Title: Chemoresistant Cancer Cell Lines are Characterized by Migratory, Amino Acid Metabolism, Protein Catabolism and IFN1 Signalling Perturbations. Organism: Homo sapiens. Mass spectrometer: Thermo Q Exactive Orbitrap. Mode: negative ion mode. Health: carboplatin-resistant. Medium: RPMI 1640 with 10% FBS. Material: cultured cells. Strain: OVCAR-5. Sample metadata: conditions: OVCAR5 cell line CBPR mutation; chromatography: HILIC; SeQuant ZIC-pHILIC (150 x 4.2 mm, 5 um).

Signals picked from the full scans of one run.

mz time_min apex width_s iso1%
132.864 12.44 2.9e5 9 -
337.875 12.44 2.7e5 5 -
124.905 12.44 2.7e5 10 -
335.877 12.46 9.6e5 12 -
589.199 12.46 6.0e5 35 -
195.977 12.46 3.5e5 21 -
356.138 12.46 3.4e5 10 -
424.810 12.47 9.4e5 14 -
207.051 12.47 7.4e5 10 -
355.028 12.47 7.1e5 12 -
598.389 12.47 5.3e5 12 -
307.867 12.47 5.1e5 24 -
391.817 12.47 4.2e5 18 -
678.499 12.47 3.7e5 7 -
207.025 12.47 2.4e5 10 -
331.881 12.49 2.1e6 12 -
353.030 12.49 1.6e6 11 -
127.040 12.49 1.3e6 13 -
420.813 12.49 9.9e5 7 -
292.784 12.49 3.6e5 13 -
296.780 12.49 2.9e5 14 -
426.808 12.49 2.7e5 5 -
123.898 12.49 2.3e5 36 -
145.076 12.50 1.3e6 10 -
243.952 12.50 1.2e6 11 -
167.032 12.50 9.6e5 14 -
297.903 12.50 4.2e5 9 -
295.905 12.50 4.2e5 10 -
199.134 12.50 3.8e5 8 -
249.782 12.50 3.7e5 45 -
313.090 12.50 3.2e5 5 -
597.386 12.52 1.5e6 14 -
422.812 12.52 1.2e6 14 -
342.845 12.53 1.3e6 12 -
199.170 12.53 4.7e5 66 -
340.847 12.55 7.4e5 15 -
145.094 12.55 6.6e5 6 -
149.045 12.55 5.4e5 15 -
229.033 12.55 4.5e5 11 -
278.711 12.55 2.6e5 15 -
206.972 12.56 1.3e6 16 -
344.842 12.56 8.4e5 9 -
208.970 12.56 6.5e5 12 -
231.109 12.56 3.1e5 10 -
526.459 12.59 2.8e5 15 -
91.040 12.62 2.4e5 16 -
572.079 12.64 6.4e5 12 -
530.454 12.65 5.0e5 15 -
203.854 12.65 3.2e5 103 -
96.935 12.67 1.8e6 61 -
428.560 12.67 2.6e5 9 -
222.098 12.70 1.1e6 12 -
232.928 12.71 1.9e6 14 -
105.019 12.71 1.1e6 14 -
168.077 12.71 3.7e5 15 -
205.795 12.71 2.9e5 14 -
203.800 12.71 2.4e5 10 -
234.926 12.73 1.3e6 13 -
168.050 12.73 2.7e5 6 -
101.024 12.74 3.8e5 11 -
236.923 12.74 2.9e5 9 -
205.865 12.74 2.5e5 20 -
305.728 12.77 3.6e5 40 -
587.365 12.77 3.4e5 10 -
316.692 12.77 2.4e5 18 -
290.088 12.79 1.0e6 18 16
203.814 12.79 3.2e5 35 -
295.083 12.80 7.4e5 10 -
205.812 12.80 3.9e5 19 -
241.988 12.82 4.6e5 16 -
662.101 12.83 9.6e5 38 33
391.154 12.83 5.7e5 16 29
423.061 12.83 4.8e5 11 -
332.135 12.83 3.9e5 10 -
287.098 12.83 2.9e5 10 -
294.087 12.83 2.4e5 7 -
175.061 12.85 7.7e5 23 -
323.694 12.85 5.5e5 57 -
405.104 12.85 3.4e5 11 -
248.959 12.85 2.9e5 15 -
319.698 12.85 2.6e5 47 -
277.965 12.87 9.6e5 13 -
311.115 12.87 3.4e5 11 -
259.990 12.87 2.8e5 18 -
425.059 12.87 2.3e5 8 -
190.094 12.88 1.5e6 15 -
202.048 12.88 1.4e6 19 -
383.122 12.88 1.4e6 12 23
279.962 12.88 7.0e5 14 -
487.305 12.88 4.3e5 19 -
393.149 12.88 2.6e5 11 -
321.696 12.90 5.3e5 41 -
205.816 12.90 2.5e5 11 -
294.730 12.90 2.5e5 5 -
445.042 12.90 2.4e5 15 -
392.663 12.91 2.5e5 9 -
281.980 12.93 2.6e5 20 -
242.041 12.94 3.5e5 26 -
208.833 12.94 2.7e5 74 -
173.093 12.96 8.4e5 17 -
238.756 12.99 1.5e6 59 -
384.700 12.99 4.3e5 56 -
205.852 12.99 3.8e5 104 -
297.766 13.00 6.7e5 65 -
287.052 13.00 3.2e5 13 -
276.713 13.02 2.8e5 35 -
342.941 13.02 2.4e5 11 -
328.664 13.03 9.4e5 54 -
218.793 13.03 7.7e5 54 -
313.734 13.03 3.9e5 15 -
315.732 13.03 3.7e5 25 -
430.558 13.03 3.0e5 16 -
226.799 13.03 2.8e5 26 -
253.093 13.03 2.4e5 15 -
388.697 13.03 2.4e5 20 -
334.657 13.05 1.8e6 52 -
314.694 13.05 5.0e5 15 -
312.696 13.05 4.7e5 22 -
386.698 13.05 3.7e5 31 -
132.030 13.05 2.9e5 13 -
325.691 13.05 2.5e5 52 -
137.954 13.06 2.9e5 47 -
432.555 13.06 2.9e5 17 -
194.834 13.06 2.5e5 21 -
303.730 13.08 4.3e5 42 -
196.832 13.08 2.5e5 20 -
301.732 13.08 2.4e5 30 -
330.662 13.09 2.5e6 52 -
336.654 13.09 6.7e5 48 -
528.456 13.09 5.3e5 12 -
532.451 13.09 4.6e5 12 -
281.088 13.09 3.0e5 13 -
205.866 13.14 4.3e5 8 -
382.135 13.14 3.2e5 15 -
530.453 13.15 5.7e5 16 -
205.816 13.15 2.4e5 13 -
332.824 13.18 4.0e5 13 -
135.040 13.18 3.3e5 5 -
587.365 13.20 5.0e5 15 -
135.018 13.20 3.3e5 7 -
330.826 13.20 2.8e5 14 -
164.038 13.21 1.9e6 15 -
203.869 13.21 3.2e5 10 -
205.868 13.21 3.0e5 5 -
117.019 13.21 2.7e5 15 -
135.044 13.21 2.5e5 10 -
214.962 13.21 2.5e5 12 -
332.988 13.23 6.5e5 9 -
345.103 13.23 4.4e5 11 -
196.951 13.23 3.5e5 15 -
334.987 13.23 3.2e5 10 -
118.933 13.23 3.1e5 50 -
271.067 13.24 2.9e5 9 -
293.049 13.24 2.4e5 11 -
279.052 13.26 4.0e5 9 -
170.052 13.26 2.3e5 11 -
176.071 13.27 4.8e5 99 -
233.931 13.27 3.7e5 9 -
686.098 13.27 3.5e5 15 -
224.802 13.27 3.3e5 51 -
197.030 13.27 2.3e5 14 -
331.555 13.29 5.3e5 15 -
135.040 13.29 4.4e5 6 -
866.352 13.31 2.7e5 20 83
204.051 13.32 6.9e5 11 -
288.120 13.32 3.7e5 12 -
494.591 13.32 2.5e5 5 -
172.025 13.34 3.0e5 13 -
322.082 13.35 3.2e5 10 -
135.047 13.35 2.8e5 16 -
323.078 13.37 9.2e5 14 -
205.865 13.37 5.0e5 5 -
344.101 13.37 5.0e5 10 -
240.978 13.37 4.7e5 15 -
203.867 13.37 3.4e5 6 -
205.816 13.37 2.5e5 8 -
421.040 13.40 4.5e5 9 -
242.975 13.40 2.4e5 5 -
280.949 13.43 3.4e5 13 -
102.056 13.43 3.3e5 15 -
276.954 13.44 2.2e6 14 8
290.088 13.44 5.1e5 12 -
253.092 13.44 4.6e5 10 -
423.038 13.44 2.4e5 9 -
98.967 13.44 2.3e5 25 -
201.038 13.46 4.2e5 22 -
138.860 13.47 1.4e6 60 -
366.108 13.47 1.3e6 14 -
205.812 13.47 3.2e5 21 -
381.101 13.47 3.1e5 15 -
490.596 13.47 2.7e5 52 -
203.814 13.47 2.6e5 10 -
149.045 13.49 7.0e5 21 -
87.008 13.49 4.6e5 11 -
263.038 13.49 2.4e5 15 -
242.051 13.50 2.0e6 18 -
161.045 13.52 2.5e6 19 -
113.024 13.52 2.4e6 18 -
100.985 13.52 1.9e6 25 -
245.027 13.52 4.8e5 21 -
170.997 13.52 2.9e5 20 -
215.032 13.53 2.2e6 15 8
119.035 13.53 9.2e5 17 -
211.001 13.53 4.2e5 13 -
153.017 13.55 1.4e6 23 -
759.178 13.55 5.6e5 15 32
346.055 13.55 3.3e5 13 -
488.161 13.55 3.1e5 11 -
379.085 13.55 3.0e5 16 -
176.817 13.55 2.7e5 10 -
842.164 13.56 1.7e6 12 31
245.125 13.56 2.9e5 15 -
115.003 13.56 2.8e5 8 -
143.035 13.58 1.9e6 19 -
101.024 13.58 1.1e6 20 -
205.866 13.58 2.7e5 17 -
131.035 13.59 8.6e5 19 -
724.020 13.59 2.9e5 20 -
864.145 13.61 3.7e5 14 -
330.080 13.61 3.4e5 15 -
562.034 13.62 5.3e5 17 19
140.071 13.64 2.7e5 12 -
684.082 13.65 2.0e6 15 28
252.388 13.65 2.6e5 15 -
121.040 13.67 4.4e5 22 -
724.076 13.67 4.2e5 13 -
345.103 13.68 4.1e5 25 -
165.019 13.68 3.1e5 41 -
487.305 13.70 3.8e5 30 -
361.135 13.70 3.8e5 9 -
368.124 13.75 4.3e5 10 -
295.042 13.75 2.5e5 15 -
369.120 13.76 1.5e6 11 -
192.988 13.79 1.0e6 14 -
217.048 13.79 2.5e5 18 -
307.867 13.81 3.6e5 15 -
438.173 13.81 3.3e5 9 -
207.004 13.81 2.5e5 14 -
197.022 13.82 1.5e6 12 -
278.969 13.82 5.8e5 13 -
226.048 13.82 5.4e5 10 -
254.988 13.82 3.3e5 13 -
305.869 13.82 2.7e5 11 -
168.043 13.82 2.6e5 12 -
309.018 13.82 2.6e5 15 -
363.150 13.82 2.4e5 8 -
402.077 13.84 1.1e6 12 -
340.077 13.84 1.0e6 13 -
243.046 13.84 8.6e5 13 -
370.141 13.84 6.3e5 9 -
280.967 13.84 5.2e5 13 -
424.059 13.84 4.5e5 14 -
219.003 13.84 2.6e5 13 -
347.119 13.84 2.5e5 10 -
371.136 13.85 2.6e6 10 17
203.053 13.85 2.4e6 15 7
446.042 13.85 2.9e5 12 -
181.088 13.87 2.9e5 12 -
218.793 13.94 4.2e5 15 -
182.058 13.94 3.0e5 20 -
330.662 13.96 1.2e6 16 -
336.654 13.96 3.7e5 15 -
118.897 13.97 2.6e6 25 -
238.756 13.97 1.2e6 19 -
161.884 13.97 3.3e5 15 -
278.711 13.97 2.4e5 21 -
332.659 13.99 1.3e6 16 -
328.664 13.99 4.8e5 15 -
205.812 13.99 3.0e5 16 -
216.795 14.00 1.7e6 18 -
282.065 14.02 8.2e5 22 -
506.831 14.02 8.2e5 21 -
159.887 14.02 4.5e5 15 -
212.800 14.03 1.9e6 17 -
334.657 14.03 1.0e6 15 -
319.698 14.03 2.4e5 11 -
400.867 14.06 2.4e6 25 7
347.885 14.06 1.3e6 12 -
612.795 14.06 6.9e5 18 -
440.859 14.06 6.1e5 25 -
378.885 14.06 3.7e5 29 -
824.724 14.08 5.7e5 15 -
367.881 14.09 6.9e5 12 -
718.760 14.09 2.7e5 15 -
930.688 14.09 2.5e5 11 -
203.814 14.09 2.3e5 8 -
94.980 14.11 2.2e6 99 -
484.850 14.11 4.3e5 23 -
218.067 14.12 1.0e6 11 9
178.815 14.12 3.7e5 54 -
205.867 14.14 3.7e5 19 -
546.823 14.15 2.7e5 22 -
96.988 14.17 2.4e5 6 -
283.090 14.19 7.0e5 9 -
469.925 14.19 3.0e5 7 -
307.761 14.19 2.6e5 12 -
101.989 14.19 2.5e5 52 -
303.765 14.20 1.2e6 10 -
301.767 14.20 7.9e5 15 -
305.763 14.20 6.9e5 8 -
363.961 14.20 3.2e5 9 -
287.797 14.20 3.1e5 7 -
678.500 14.20 2.4e5 15 -
341.978 14.22 8.9e5 10 -
553.910 14.22 3.5e5 14 -
431.917 14.22 2.7e5 15 -
115.003 14.22 2.5e5 25 -
88.040 14.23 1.1e6 5 -
447.944 14.23 5.4e5 10 -
440.886 14.23 2.9e5 30 -
203.868 14.23 2.9e5 15 -
192.025 14.25 9.2e5 13 -
257.997 14.25 3.8e5 14 -
429.919 14.25 3.0e5 11 -
425.961 14.25 2.7e5 10 -
140.978 14.26 2.3e6 35 -
334.896 14.26 2.2e6 29 -
254.025 14.26 1.7e6 13 8
165.040 14.26 1.1e6 13 -
168.027 14.26 5.1e5 15 -
236.015 14.26 2.8e5 17 -
190.009 14.28 6.8e5 14 -
276.007 14.28 5.8e5 12 -
356.903 14.29 5.0e5 27 -
268.924 14.31 5.8e5 27 -
150.017 14.31 5.1e5 14 -
242.052 14.31 4.1e5 9 -
411.048 14.31 4.0e5 4 -
272.921 14.32 1.4e6 26 -
312.914 14.32 1.2e6 25 -
283.101 14.32 7.3e5 10 -
469.934 14.32 2.8e5 7 -
359.119 14.34 8.7e5 10 26
366.108 14.34 8.2e5 8 -
363.973 14.34 6.0e5 10 -
327.077 14.34 3.7e5 8 -
305.082 14.34 3.4e5 8 -
285.020 14.34 3.0e5 15 -
298.114 14.35 1.8e6 12 14
489.302 14.35 1.5e6 30 -
131.035 14.35 7.6e5 29 -
320.009 14.35 7.0e5 11 -
149.045 14.35 4.4e5 10 -
354.089 14.35 3.6e5 7 -
231.062 14.35 3.6e5 10 -
206.989 14.35 2.8e5 16 -
411.056 14.35 2.7e5 7 -
236.026 14.37 1.7e6 11 -
298.001 14.37 1.7e6 10 -
153.017 14.37 1.4e6 15 -
713.472 14.37 9.7e5 27 -
212.065 14.37 8.7e5 9 -
305.097 14.37 6.3e5 8 -
228.956 14.37 6.0e5 25 -
263.038 14.37 5.0e5 12 -
298.027 14.37 2.5e5 11 -
188.056 14.38 1.8e6 14 7
119.035 14.38 1.5e6 16 -
488.308 14.38 1.4e6 25 -
310.127 14.38 1.4e6 8 15
283.114 14.38 1.3e6 8 -
143.035 14.38 1.0e6 17 -
145.983 14.38 9.9e5 34 -
245.027 14.38 9.6e5 16 13
142.996 14.38 6.7e5 12 -
381.983 14.38 5.7e5 10 -
170.054 14.38 4.9e5 12 -
250.939 14.38 4.2e5 28 -
224.065 14.38 4.0e5 8 -
503.090 14.38 4.0e5 8 -
96.988 14.38 3.5e5 19 -
238.947 14.38 3.5e5 10 -
294.068 14.38 2.6e5 8 -
236.758 14.38 2.5e5 11 -
113.024 14.40 1.6e6 16 -
372.022 14.40 1.4e6 14 -
101.024 14.40 1.4e6 18 -
332.108 14.40 6.9e5 10 -
341.991 14.40 6.9e5 10 -
481.109 14.40 6.7e5 9 -
391.969 14.40 6.2e5 10 28
434.022 14.40 4.9e5 12 -
530.103 14.40 3.6e5 8 -
271.102 14.40 3.3e5 7 -
224.999 14.40 3.3e5 15 -
245.997 14.40 3.2e5 8 -
223.020 14.40 3.0e5 15 -
242.076 14.40 2.4e5 9 -
201.038 14.41 2.0e6 16 10
371.985 14.41 1.1e6 14 -
315.967 14.41 1.0e6 8 -
232.764 14.41 7.7e5 15 -
456.005 14.41 6.3e5 11 -
203.017 14.41 5.3e5 13 -
459.127 14.41 4.6e5 8 -
477.986 14.41 4.4e5 14 -
714.476 14.41 4.1e5 16 -
125.993 14.41 3.0e5 14 -
112.051 14.41 2.8e5 13 -
145.978 14.41 2.8e5 51 -
